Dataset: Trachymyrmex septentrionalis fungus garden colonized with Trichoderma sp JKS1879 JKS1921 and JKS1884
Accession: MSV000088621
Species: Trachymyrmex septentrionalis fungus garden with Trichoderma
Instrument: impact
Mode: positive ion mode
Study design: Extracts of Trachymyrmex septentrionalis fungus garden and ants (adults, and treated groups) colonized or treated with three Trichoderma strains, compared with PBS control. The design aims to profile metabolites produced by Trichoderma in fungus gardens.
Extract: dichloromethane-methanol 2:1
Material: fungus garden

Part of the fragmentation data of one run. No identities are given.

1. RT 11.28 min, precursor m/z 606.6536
abundant | 606.655
less abundant | 267.268 296.331 352.392
low abundance | 97.108 156.185 268.269 282.312 284.332 300.330 323.325 328.362 352.354 353.390 354.369 590.588 590.644 604.693

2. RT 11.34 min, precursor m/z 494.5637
abundant | 494.565
less abundant | 300.329 492.555
low abundance | 135.082 213.037 235.924 239.233 240.271 241.265 256.279 284.298 284.331 291.227 298.352 322.345 340.394 365.202 408.787

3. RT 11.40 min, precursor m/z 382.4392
abundant | 380.424 382.434
less abundant | 177.092 179.150 294.313
low abundance | 172.089 206.026 216.239 221.106 307.159

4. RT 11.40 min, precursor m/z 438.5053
abundant | 438.500
less abundant | 158.194 173.989 177.091 186.218 217.123 243.065 269.097 284.325 298.368 324.358 338.379 352.308 354.138 365.208 368.384 436.486
low abundance | 371.406

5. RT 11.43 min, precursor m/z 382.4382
abundant | 382.437
less abundant | 107.089 380.421
low abundance | 171.002 212.132

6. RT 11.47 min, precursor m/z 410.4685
abundant | 410.473
less abundant | 109.108 211.020 300.320 352.189 353.379 408.454
low abundance | 145.064 158.185 286.341 356.385

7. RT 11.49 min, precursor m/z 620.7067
abundant | 620.704
less abundant | 300.324 540.002
low abundance | 245.936 282.312 291.942 329.962 338.378 393.973 413.969 415.984 455.992 475.979 476.990 477.993 558.013 604.637 618.694

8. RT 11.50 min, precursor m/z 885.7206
abundant | 757.595 758.603
less abundant | 207.100 501.346 502.378 573.496 687.549 756.593 759.607
low abundance | 139.167 208.110 475.342 560.363 573.372 573.406 688.561 746.644 798.638

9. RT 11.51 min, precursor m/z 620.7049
abundant | 620.706
less abundant | 300.323 476.002 540.010
low abundance | 123.002 163.113 291.932 331.946 340.395 356.394 410.443 413.976 478.000 541.018 558.000 604.638 617.679 618.693

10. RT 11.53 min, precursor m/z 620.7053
abundant | 620.705
less abundant | 300.325 477.989 540.002
low abundance | 124.021 204.975 301.334 349.954 353.400 393.969 415.968 475.993 540.988 558.008 602.629 604.643 618.652 618.690

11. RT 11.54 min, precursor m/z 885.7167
abundant | 757.595 758.601
less abundant | 207.103 501.357 574.383 759.596 885.717
low abundance | 419.307 489.339 573.382 573.473 587.403 591.258 629.433 630.452 687.561 728.568 797.646

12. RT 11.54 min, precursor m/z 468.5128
abundant | 466.533
less abundant | 102.133 109.107 121.034 211.214 212.250 272.288 298.309 300.324 301.334 310.351 338.374 340.395 350.372 352.390 356.387 380.433 468.507

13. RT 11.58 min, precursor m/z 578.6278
abundant | 300.325 578.628
less abundant | 267.274 270.313 282.314 323.329 324.362 326.382 576.636
low abundance | 239.242 268.298 300.287 301.331 312.368 339.386 357.394 558.569 563.626

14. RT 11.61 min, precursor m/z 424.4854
abundant | 424.484
less abundant | 284.327 300.328 338.379 356.381
low abundance | 97.108 125.060 142.164 172.208 174.188 212.239 229.073 254.285 285.330 296.334 340.375 366.415 422.482

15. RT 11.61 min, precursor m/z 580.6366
abundant | 300.325 578.647 580.635
less abundant | 267.266 268.296 295.296 296.338 301.330 324.360 338.374 562.634
low abundance | 98.114 217.237 282.318 323.329 325.367 506.570 562.582

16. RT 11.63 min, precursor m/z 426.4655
abundant | 424.486
less abundant | 282.315 300.324 338.375 339.375 356.388 357.391
low abundance | 142.163 172.214 184.147 184.215 191.000 198.220 256.297 284.333 310.343 340.390 382.447

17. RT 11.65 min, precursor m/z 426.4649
abundant | 338.379 424.487
less abundant | 198.223 256.301 282.321 300.328 301.330 310.345 339.381 356.389
low abundance | 109.108 128.143 184.204 257.300 273.281 283.248 340.401 357.379

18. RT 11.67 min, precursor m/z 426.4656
abundant | 338.380 424.485
less abundant | 172.206 200.236 300.327 301.327 339.381 340.392 356.386 357.381 424.430 426.469
low abundance | 198.235 212.240 240.265 254.286 282.315 283.320

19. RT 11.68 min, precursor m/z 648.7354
abundant | 648.739
less abundant | 272.312 324.321 352.306 538.003 646.744

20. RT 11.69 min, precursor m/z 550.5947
abundant | 550.593
less abundant | 267.269 284.333 296.330 356.386 548.610
low abundance | 111.124 268.269 270.324 272.294 282.319 284.280 285.326 297.337 298.309 300.327 338.380 534.595

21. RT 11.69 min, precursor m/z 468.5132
abundant | 466.531
less abundant | 112.114 114.121 158.200 170.151 184.222 272.291 296.336 300.328 310.303 310.352 338.373 339.375 340.389 356.391 380.425 465.520 468.517

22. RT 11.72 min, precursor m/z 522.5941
abundant | 522.593
less abundant | 267.268 296.329 328.358
low abundance | 95.093 212.246 239.239 268.274 270.316 271.323 272.311 284.300 284.338 329.358 338.374 356.393 371.412 520.589

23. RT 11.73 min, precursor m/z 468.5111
abundant | 300.325 466.531
less abundant | 184.206 211.146 254.287 272.298 273.299 277.187 296.328 301.326 310.343 338.375 340.394 341.395 356.390 357.384 380.425 435.460

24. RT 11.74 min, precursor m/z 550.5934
abundant | 550.595
less abundant | 267.268 296.329 300.325 356.391 548.604
low abundance | 268.268 272.294 282.318 284.328 285.334 296.298 298.331 314.299 338.391 357.392 534.599 535.580

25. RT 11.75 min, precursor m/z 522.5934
abundant | 522.593
less abundant | 328.354
low abundance | 109.103 168.173 239.240 242.285 255.295 267.260 268.298 270.322 284.330 296.330 300.330 329.364 354.377 356.399 370.404 520.574

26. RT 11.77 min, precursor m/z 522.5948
abundant | 522.590
less abundant | 270.318 328.354 520.577
low abundance | 212.237 239.238 267.265 268.273 268.304 282.313 284.334 296.334 310.350 329.354 354.371 357.392 506.572 507.567

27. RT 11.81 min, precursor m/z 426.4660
abundant | 300.323 338.375 356.389 424.485
less abundant | 268.302 282.317 296.333 301.326 339.380 340.392 357.391 426.464
low abundance | 100.118 170.198 226.246 254.287 283.322 310.346

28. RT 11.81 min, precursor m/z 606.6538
abundant | 606.657
less abundant | 267.262 296.331 352.389 604.669
low abundance | 121.109 282.313 284.337 297.327 298.310 300.326 309.154 312.362 323.329 324.328 328.348 353.395 590.621

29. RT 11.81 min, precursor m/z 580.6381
abundant | 300.327 578.638 580.636
less abundant | 268.303 284.333 296.330 301.330 324.362 325.363 338.378 340.400 352.393 562.629
low abundance | 282.308 295.296 328.356 341.391 562.600

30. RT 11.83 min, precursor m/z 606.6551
abundant | 606.652
less abundant | 267.273 284.328 296.330 323.334 352.393
low abundance | 97.111 282.311 283.308 297.297 324.336 340.395 356.386 586.630 590.678 603.406 604.609 604.649

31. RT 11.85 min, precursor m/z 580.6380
abundant | 300.325 578.623 580.637
less abundant | 239.235 267.267 268.292 269.308 270.314 282.318 296.302 296.327 301.337 323.333 324.355 326.375 352.391 562.646 577.646

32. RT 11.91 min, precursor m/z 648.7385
abundant | 648.729
less abundant | 95.091 152.150 227.121 296.325 315.107 315.302 324.318 328.360 338.373 352.393 380.397 449.234 630.698 646.736

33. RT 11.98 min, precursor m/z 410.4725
abundant | 410.473
less abundant | 145.102 165.015 240.262 298.277 321.166 353.389 408.452
low abundance | 234.958 352.400

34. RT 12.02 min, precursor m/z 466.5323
abundant | 466.535
less abundant | 95.092 100.081 212.240 242.283 300.331 356.391 464.519
low abundance | 195.069 198.223 211.211 240.265 256.303 272.289 314.341 323.337 338.385 340.360

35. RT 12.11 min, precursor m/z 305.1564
abundant | 305.157
less abundant | 303.141
low abundance | 133.061 144.079 145.109 185.072 212.234 251.053

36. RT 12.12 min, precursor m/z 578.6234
abundant | 578.624
less abundant | 239.234 300.326 324.361 576.640
low abundance | 267.269 268.297 270.321 284.339 295.298 296.295 296.329 301.327 310.339 323.344 326.377 328.363 562.619

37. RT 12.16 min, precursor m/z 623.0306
abundant | 477.988 540.005 558.019 620.707 623.031
less abundant | 125.996 269.934 329.957 331.953 351.960 393.970 413.977 415.967 455.986 475.993 541.010 604.639 620.613

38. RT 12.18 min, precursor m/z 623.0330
abundant | 477.987 540.002 558.015 620.705 623.033
less abundant | 247.937 289.942 290.930 331.953 351.962 353.957 393.970 413.976 415.975 455.987 457.985 475.994 541.007

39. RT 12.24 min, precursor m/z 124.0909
abundant | 124.091
less abundant | 107.069 122.102
low abundance | 106.071

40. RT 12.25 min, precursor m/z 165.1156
abundant | 107.066 124.091
less abundant | 105.049 119.060 122.071 123.085 124.119 125.081 126.076 136.089 147.073 148.091 149.088 163.102

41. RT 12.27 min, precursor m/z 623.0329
abundant | 477.990 540.008 623.032
less abundant | 216.923 226.953 289.939 290.931 331.952 351.959 352.941 393.970 413.973 415.974 455.990 457.979 475.993 541.016 558.013

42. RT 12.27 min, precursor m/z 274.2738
abundant | 274.272
less abundant | 102.098 148.093 149.097 173.091 189.116 190.114 190.984 191.095 229.111 230.146 230.246 231.139 256.262
low abundance | 107.066 176.074

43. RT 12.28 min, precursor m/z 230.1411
abundant | 124.091 148.091 149.086 230.141
less abundant | 107.067 172.086 189.114 190.110 213.118
low abundance | 108.070 120.979 125.080 125.094 131.063 140.061 150.084 171.070 189.079

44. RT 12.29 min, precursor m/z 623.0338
abundant | 477.987 540.006 558.013 623.034
less abundant | 158.966 226.953 287.950 289.952 331.954 333.950 351.960 393.967 413.977 415.973 455.984 475.991 541.012 620.701

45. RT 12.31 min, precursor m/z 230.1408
abundant | 124.090 230.141
less abundant | 107.065 125.094 131.066 148.090 149.083 172.088 189.115
low abundance | 108.067 119.970 145.075 150.081 164.913 164.932 186.040 211.107 213.116

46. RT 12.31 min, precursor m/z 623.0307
abundant | 477.988 540.006 558.017 623.033
less abundant | 269.940 289.943 290.928 331.952 351.958 353.956 393.967 413.974 415.975 455.987 457.983 475.993 478.988 541.009

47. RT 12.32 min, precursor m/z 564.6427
abundant | 564.640
less abundant | 158.967 226.953 282.278
low abundance | 200.932 238.855 285.328 298.860 310.814 312.367 338.379 353.200 357.158 560.227 562.581

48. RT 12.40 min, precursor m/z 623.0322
abundant | 477.989 540.006 558.016 623.033
less abundant | 289.943 331.955 351.960 393.970 413.974 415.972 455.988 457.985 475.993 541.008
low abundance | 333.949 353.954 395.965 478.987

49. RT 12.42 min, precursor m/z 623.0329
abundant | 477.989 540.005 558.018 623.032
less abundant | 331.955 351.958 353.953 393.970 413.976 415.972 455.988 457.982 475.993 541.008
low abundance | 125.995 269.935 289.944 478.987

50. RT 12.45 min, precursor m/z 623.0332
abundant | 477.988 540.005 558.017 623.032
less abundant | 289.942 331.953 333.950 351.959 353.955 393.970 413.975 415.970 455.987 457.982 475.992 541.007
low abundance | 291.936 478.984

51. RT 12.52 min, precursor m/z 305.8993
abundant | 172.866 226.896
less abundant | 116.982 188.879 190.874 198.905 200.866 202.874 208.906 215.900 219.881 225.904 227.898 241.878 244.914 253.885 254.886 282.882

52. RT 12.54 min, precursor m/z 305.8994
abundant | 226.894
less abundant | 172.865 179.890 202.868 207.903 208.881 215.899 221.912 224.852 224.898 236.878 237.989 238.965 241.886 248.877 253.897 254.887 282.882

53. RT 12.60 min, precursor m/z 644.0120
abundant | 644.015
less abundant | 224.944 250.923 318.854 350.834 352.943 417.807 421.512 426.740 521.375 537.999 540.012 562.203 571.897 578.326 602.021 603.039 622.037

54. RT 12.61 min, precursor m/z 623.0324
abundant | 477.989 540.006 558.018 623.032
less abundant | 287.948 289.944 331.954 351.959 353.958 393.971 413.977 415.972 455.988 457.981 475.993 541.008
low abundance | 373.962 395.966

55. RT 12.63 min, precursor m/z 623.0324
abundant | 477.989 540.006 558.016 623.033
less abundant | 289.943 331.953 351.960 393.969 413.976 415.971 455.988 457.981 475.994 541.008
low abundance | 290.929 353.955 395.964 559.016

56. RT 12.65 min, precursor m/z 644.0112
abundant | 644.009
less abundant | 214.918 214.994 239.012 243.915 250.940 282.883 284.924 289.928 343.859 432.260 520.251 533.916 539.998 547.689 582.020 602.024 622.025

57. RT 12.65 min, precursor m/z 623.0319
abundant | 477.989 540.006 623.032
less abundant | 289.944 331.954 351.960 393.971 413.975 415.972 455.988 457.982 475.993 541.006 558.016
low abundance | 287.947 291.939 353.956 395.967

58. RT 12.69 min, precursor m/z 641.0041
abundant | 602.021 603.043
less abundant | 206.995 224.900 266.910 351.177 418.300 465.091 493.819 524.824 530.192 555.731 574.919 576.559 581.990 601.041 603.020 641.003

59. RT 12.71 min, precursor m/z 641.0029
abundant | 602.019
less abundant | 210.905 223.041 230.893 250.934 328.852 348.934 350.953 351.961 402.484 518.199 536.872 539.992 582.022 603.036 622.044 637.961 640.996

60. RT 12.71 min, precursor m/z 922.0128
abundant | 922.011
less abundant | 95.088 254.918 282.947 284.923 301.185 502.846 547.204 597.395 622.018 705.982 732.638 749.952 759.864 780.753 789.998 801.215 802.151
